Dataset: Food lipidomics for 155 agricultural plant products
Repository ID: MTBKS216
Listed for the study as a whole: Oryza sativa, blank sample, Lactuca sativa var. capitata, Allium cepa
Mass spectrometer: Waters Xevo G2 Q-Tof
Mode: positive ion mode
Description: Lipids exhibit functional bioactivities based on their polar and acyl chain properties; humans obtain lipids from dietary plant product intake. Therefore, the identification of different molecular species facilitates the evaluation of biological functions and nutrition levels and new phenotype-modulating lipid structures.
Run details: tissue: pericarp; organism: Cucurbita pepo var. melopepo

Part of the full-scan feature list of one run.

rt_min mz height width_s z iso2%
6.51 907.527 4.8e2 10 - -
6.51 710.445 4.3e2 7 - -
6.51 425.799 4.1e2 3 - -
6.52 772.275 7.6e2 4 1 48
6.52 905.765 7.1e2 3 - -
6.52 1058.815 6.8e2 3 1 -
6.52 573.476 6.6e2 3 - -
6.52 171.152 3.7e2 3 - -
6.52 708.651 2.9e2 4 - -
6.53 830.685 1.1e3 6 - -
6.53 1058.842 9.0e2 4 - -
6.53 750.611 7.8e2 3 1 -
6.53 831.704 7.3e2 2 - -
6.53 908.711 4.7e2 12 - -
6.54 878.658 6.8e2 4 - -
6.54 652.666 4.7e2 4 - -
6.54 895.568 3.8e2 4 - -
6.54 773.254 3.7e2 3 - -
6.54 892.555 3.2e2 3 - -
6.54 897.714 2.5e2 4 - -
6.55 814.672 4.4e2 3 1 -
6.55 824.699 2.8e2 6 - -
6.55 688.496 9.6e2 21 - -
6.55 870.626 7.0e2 6 - -
6.55 1445.928 5.7e2 4 - -
6.55 759.589 2.7e2 2 - -
6.55 1466.942 2.6e2 3 - -
6.55 715.545 2.4e2 2 - -
6.55 726.679 5.5e2 2 - -
6.55 1056.776 4.9e2 3 - -
6.55 823.676 4.8e2 5 - -
6.55 750.650 4.2e2 2 - -
6.55 397.362 3.5e2 2 - -
6.55 414.310 3.4e2 6 - -
6.55 845.676 2.6e2 4 - -
6.56 757.553 9.3e2 2 - -
6.56 1465.020 8.9e2 1 - -
6.56 870.680 6.3e2 2 - -
6.56 779.668 3.8e2 2 - -
6.56 884.636 3.4e2 4 - -
6.56 1055.750 3.3e2 5 - -
6.56 429.370 3.2e2 4 - -
6.56 1037.782 4.2e2 2 - -
6.56 1055.796 4.1e2 5 - -
6.56 787.606 3.4e2 2 - -
6.56 783.641 3.4e2 3 - -
6.56 581.455 3.4e2 2 - -
6.56 735.661 2.7e2 4 - -
6.57 589.521 1.4e3 5 - -
6.57 879.663 7.7e2 2 - -
6.57 712.512 5.4e2 2 - -
6.57 1459.950 4.9e2 2 - -
6.57 863.686 3.4e2 1 - -
6.57 727.699 3.2e2 2 - -
6.57 1034.804 9.8e2 1 - -
6.57 1077.826 7.0e2 4 - -
6.57 892.507 4.3e2 2 - -
6.57 714.496 4.1e2 7 - -
6.57 1053.833 3.9e2 3 - -
6.57 1467.933 3.9e2 2 - -
6.58 147.933 1.0e3 4 - -
6.58 167.035 5.2e2 10 - -
6.58 896.701 4.5e2 2 - -
6.58 671.583 4.3e2 1 - -
6.58 659.590 4.0e2 1 - -
6.58 826.594 3.0e2 4 - -
6.58 778.701 2.5e2 2 - -
6.58 846.693 1.1e3 7 - -
6.58 758.567 9.4e2 2 - -
6.58 1076.837 8.6e2 8 - -
6.58 784.580 6.9e2 5 - -
6.58 188.957 6.4e2 5 - -
6.58 873.731 5.8e2 6 - -
6.58 907.528 4.2e2 8 - -
6.58 844.603 3.4e2 6 - -
6.59 872.703 7.9e2 2 - -
6.59 188.961 6.7e2 3 - -
6.59 413.807 6.0e2 5 - -
6.59 689.488 5.8e2 5 - -
6.59 1443.934 4.5e2 6 - -
6.59 171.150 4.3e2 3 - -
6.59 590.527 4.2e2 2 - -
6.59 845.623 4.2e2 3 - -
6.59 1038.759 4.1e2 4 - -
6.59 338.339 3.3e2 4 - -
6.59 878.674 2.9e2 2 - -
6.59 659.605 2.6e2 2 - -
6.59 797.716 9.5e2 3 1 -
6.59 149.933 9.0e2 4 - -
6.59 190.959 8.3e2 2 - -
6.59 844.698 6.8e2 5 - -
6.59 1022.793 4.2e2 2 - -
6.59 897.716 3.1e2 2 - -
6.59 551.431 6.9e2 9 - -
6.59 912.775 6.6e2 4 - -
6.59 847.698 6.3e2 3 - -
6.59 755.753 5.8e2 2 - -
6.59 1078.846 5.6e2 3 - -
6.59 785.588 3.9e2 2 - -
6.59 843.674 3.9e2 2 - -
6.59 693.447 3.0e2 5 - -
6.59 854.768 2.8e2 3 - -
6.60 710.490 5.8e2 2 - -
6.60 870.612 5.8e2 6 - -
6.60 868.671 5.2e2 3 - -
6.60 854.752 4.3e2 4 - -
6.60 881.650 3.8e2 5 - -
6.60 882.677 3.4e2 4 - -
6.60 581.473 3.3e2 3 - -
6.60 1468.922 3.3e2 6 - -
6.60 1038.825 3.1e2 2 - -
6.60 1077.864 2.8e2 4 - -
6.60 1437.963 2.7e2 3 - -
6.61 865.688 1.4e3 5 - -
6.61 430.328 7.6e2 3 - -
6.61 780.548 5.7e2 6 1 -
6.61 392.280 5.4e2 6 - -
6.61 922.757 4.6e2 8 - -
6.61 842.596 4.1e2 5 - -
6.61 414.299 3.2e2 7 - -
6.61 702.513 2.5e2 4 - -
6.62 866.702 1.2e3 6 - -
6.62 429.332 1.1e3 3 - -
6.62 712.479 4.4e2 8 - -
6.62 794.613 3.9e2 4 - -
6.62 691.507 3.0e2 6 - -
6.62 397.389 2.8e2 4 - -
6.64 1445.948 1.3e3 5 1 -
6.64 429.311 9.3e2 5 - -
6.64 778.541 6.8e2 5 - -
6.64 551.400 4.8e2 4 - -
6.64 149.017 3.2e2 4 - -
6.64 690.527 3.1e2 3 - -
6.65 866.687 1.4e3 6 - -
6.65 921.769 7.7e2 5 - -
6.65 863.755 6.0e2 5 - -
6.65 738.692 5.6e2 5 - -
6.65 871.707 3.0e2 5 - -
6.66 676.661 5.1e2 3 - -
6.66 780.567 3.2e2 4 - -
6.67 921.746 6.1e2 1 - -
6.67 569.440 4.7e2 3 - -
6.67 828.633 3.6e2 2 - -
6.67 739.680 3.1e2 2 - -
6.67 784.568 7.7e2 4 - -
6.67 795.626 6.4e2 2 - -
6.67 898.647 4.0e2 7 - -
6.67 908.549 3.2e2 4 - -
6.68 1027.826 7.4e2 4 - -
6.68 1026.832 6.5e2 4 - -
6.68 392.290 6.0e2 6 - -
6.68 893.506 4.5e2 2 - -
6.68 779.533 3.8e2 3 - -
6.68 413.789 3.1e2 1 - -
6.68 757.556 1.2e3 8 - -
6.68 926.780 4.5e2 6 1 -
6.68 1469.933 3.5e2 1 - -
6.68 930.619 3.0e2 2 - -
6.68 1458.922 2.4e2 5 - -
6.68 794.624 9.7e2 7 - -
6.68 1461.979 8.7e2 3 - -
6.68 758.597 5.9e2 3 - -
6.68 846.691 5.8e2 3 - -
6.68 868.681 3.8e2 2 - -
6.68 896.711 3.8e2 2 - -
6.68 780.579 3.7e2 2 - -
6.68 882.707 3.4e2 2 - -
6.68 843.601 3.2e2 3 - -
6.68 1444.931 2.5e2 1 - -
6.69 894.560 5.9e2 2 - -
6.69 778.523 5.5e2 3 - -
6.69 910.749 4.8e2 4 - -
6.69 171.146 3.7e2 3 - -
6.69 1446.964 1.0e3 3 - -
6.69 917.711 8.6e2 3 1 -
6.69 1102.852 4.2e2 2 - -
6.69 597.470 3.3e2 2 - -
6.69 885.548 2.5e2 2 - -
6.70 429.332 4.4e2 2 - -
6.70 554.457 3.2e2 3 - -
6.70 712.515 2.8e2 1 - -
6.70 749.622 1.3e3 3 - -
6.70 886.738 1.1e3 2 - -
6.70 1026.816 4.9e2 2 - -
6.70 338.345 4.3e2 12 - -
6.70 738.704 3.0e2 1 - -
6.70 891.710 2.9e2 1 - -
6.71 862.757 6.9e2 1 - -
6.71 892.538 6.1e2 3 - -
6.71 759.569 4.9e2 3 - -
6.71 924.690 2.7e2 2 - -
6.71 894.548 1.1e3 6 - -
6.71 553.445 1.0e3 4 - -
6.71 887.767 6.3e2 2 - -
6.71 796.632 6.2e2 1 - -
6.72 170.130 1.1e3 6 - -
6.72 207.162 8.6e2 1 - -
6.72 710.471 7.0e2 4 - -
6.72 1064.782 5.1e2 2 - -
6.72 908.528 3.6e2 8 - -
